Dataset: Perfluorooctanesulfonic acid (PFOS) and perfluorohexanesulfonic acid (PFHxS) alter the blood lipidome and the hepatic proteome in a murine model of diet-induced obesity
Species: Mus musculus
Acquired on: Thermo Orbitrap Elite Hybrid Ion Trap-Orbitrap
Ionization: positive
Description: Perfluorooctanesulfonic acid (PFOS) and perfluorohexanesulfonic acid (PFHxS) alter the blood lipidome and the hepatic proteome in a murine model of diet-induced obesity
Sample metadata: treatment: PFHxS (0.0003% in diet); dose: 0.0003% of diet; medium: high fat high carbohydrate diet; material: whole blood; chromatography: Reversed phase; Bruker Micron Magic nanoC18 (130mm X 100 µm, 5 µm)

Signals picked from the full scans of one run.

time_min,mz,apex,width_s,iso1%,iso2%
41.29,850.249,3.1e4,14,68,50
41.29,760.583,3.0e4,14,50,10
41.29,947.218,2.8e4,14,92,66
41.29,741.193,2.6e4,22,64,-
41.29,1259.325,2.5e4,14,116,-
41.29,635.128,2.4e4,37,52,25
41.29,999.287,2.3e4,14,76,43
41.29,998.286,2.2e4,14,-,-
41.29,873.199,2.0e4,14,75,57
41.29,855.205,2.0e4,14,55,52
41.36,445.120,1.0e6,22,38,19
41.36,373.099,7.2e5,22,-,-
41.36,593.156,1.4e5,17,41,24
41.36,628.194,1.1e5,17,40,27
41.36,374.097,8.4e4,22,-,-
41.36,667.175,3.4e4,22,57,35
41.36,375.095,3.2e4,22,5,-
41.36,611.167,2.3e4,13,47,-
41.36,447.099,2.1e4,22,29,23
41.70,637.304,4.3e4,17,35,7
41.89,469.313,4.3e4,10,-,-
42.57,355.070,1.8e7,21,36,23
42.57,373.099,1.0e6,10,-,-
42.57,559.131,7.7e5,10,39,19
42.57,519.138,1.8e5,12,29,17
42.57,359.063,1.6e5,16,4,3
42.57,374.098,1.3e5,10,6,3
42.57,375.095,3.7e4,12,11,-
42.82,684.202,4.0e5,35,55,-
42.82,352.340,2.9e5,31,15,2
42.82,543.099,7.4e4,21,36,22
42.82,689.156,4.8e4,28,60,31
42.82,687.199,4.6e4,35,-,-
42.82,537.534,4.5e4,31,35,6
42.82,1003.242,2.9e4,27,96,74
43.16,709.147,3.2e4,46,52,-
43.20,469.081,2.7e4,47,31,16
43.34,521.117,7.2e4,22,32,20
43.40,369.122,3.9e4,19,16,-
43.80,686.199,1.4e5,52,-,-
